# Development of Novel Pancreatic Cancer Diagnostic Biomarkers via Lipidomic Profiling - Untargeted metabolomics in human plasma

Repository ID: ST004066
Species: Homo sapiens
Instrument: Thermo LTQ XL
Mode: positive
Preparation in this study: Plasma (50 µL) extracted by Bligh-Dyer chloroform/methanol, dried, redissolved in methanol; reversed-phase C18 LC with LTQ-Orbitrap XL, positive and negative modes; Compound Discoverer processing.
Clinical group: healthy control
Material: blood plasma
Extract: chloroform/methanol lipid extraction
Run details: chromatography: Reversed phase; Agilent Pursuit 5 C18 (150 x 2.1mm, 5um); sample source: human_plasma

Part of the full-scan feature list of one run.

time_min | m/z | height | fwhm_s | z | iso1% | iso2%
0.08 | 121.122 | 4.8e7 | 8 | - | - | -
0.26 | 121.122 | 5.4e7 | 20 | - | - | -
0.56 | 121.122 | 5.1e7 | 11 | - | - | -
0.57 | 302.143 | 7.4e5 | 20 | - | - | -
0.84 | 302.143 | 7.0e5 | 11 | - | - | -
1.00 | 199.168 | 6.3e5 | 3 | - | - | -
1.02 | 121.122 | 5.1e7 | 11 | - | - | -
1.03 | 62.068 | 6.1e5 | 4 | - | - | -
1.08 | 80.947 | 1.7e6 | 5 | - | - | -
1.09 | 203.052 | 5.8e6 | 11 | - | - | -
1.11 | 217.104 | 1.6e6 | 6 | - | - | -
1.11 | 116.070 | 1.3e6 | 7 | - | - | -
1.11 | 173.078 | 1.1e6 | 5 | - | - | -
1.14 | 281.171 | 2.3e6 | 16 | - | - | -
1.14 | 207.110 | 9.9e5 | 4 | - | - | -
1.15 | 118.086 | 2.2e6 | 15 | - | - | -
1.15 | 83.021 | 1.7e6 | 8 | - | - | -
1.17 | 301.140 | 9.8e6 | 16 | 1 | 19 | -
1.19 | 317.114 | 2.6e6 | 13 | - | - | -
1.19 | 219.026 | 2.0e6 | 11 | - | - | -
1.23 | 226.951 | 2.8e6 | 9 | - | - | -
1.23 | 242.925 | 1.6e6 | 6 | - | - | -
1.23 | 90.976 | 4.9e6 | 11 | - | - | -
1.23 | 158.963 | 3.3e6 | 10 | - | - | -
1.24 | 83.046 | 1.2e7 | 13 | - | - | -
1.24 | 106.950 | 1.6e6 | 8 | - | - | -
1.25 | 414.214 | 1.3e6 | 7 | - | - | -
1.27 | 132.101 | 4.6e6 | 16 | - | - | -
1.27 | 157.083 | 2.8e6 | 16 | - | - | -
1.27 | 166.085 | 1.9e6 | 15 | - | - | -
1.33 | 245.135 | 2.2e6 | 3 | - | - | -
1.36 | 205.075 | 1.8e6 | 18 | - | - | -
1.37 | 145.016 | 1.7e6 | 10 | - | - | -
1.39 | 399.243 | 1.3e6 | 5 | - | - | -
1.44 | 61.064 | 1.7e7 | 138 | - | - | -
1.46 | 229.140 | 7.0e6 | 5 | - | - | -
1.46 | 163.132 | 4.2e6 | 5 | - | - | -
1.46 | 185.114 | 2.5e6 | 5 | - | - | -
1.46 | 224.185 | 2.0e6 | 4 | - | - | -
1.47 | 207.158 | 6.3e6 | 6 | - | - | -
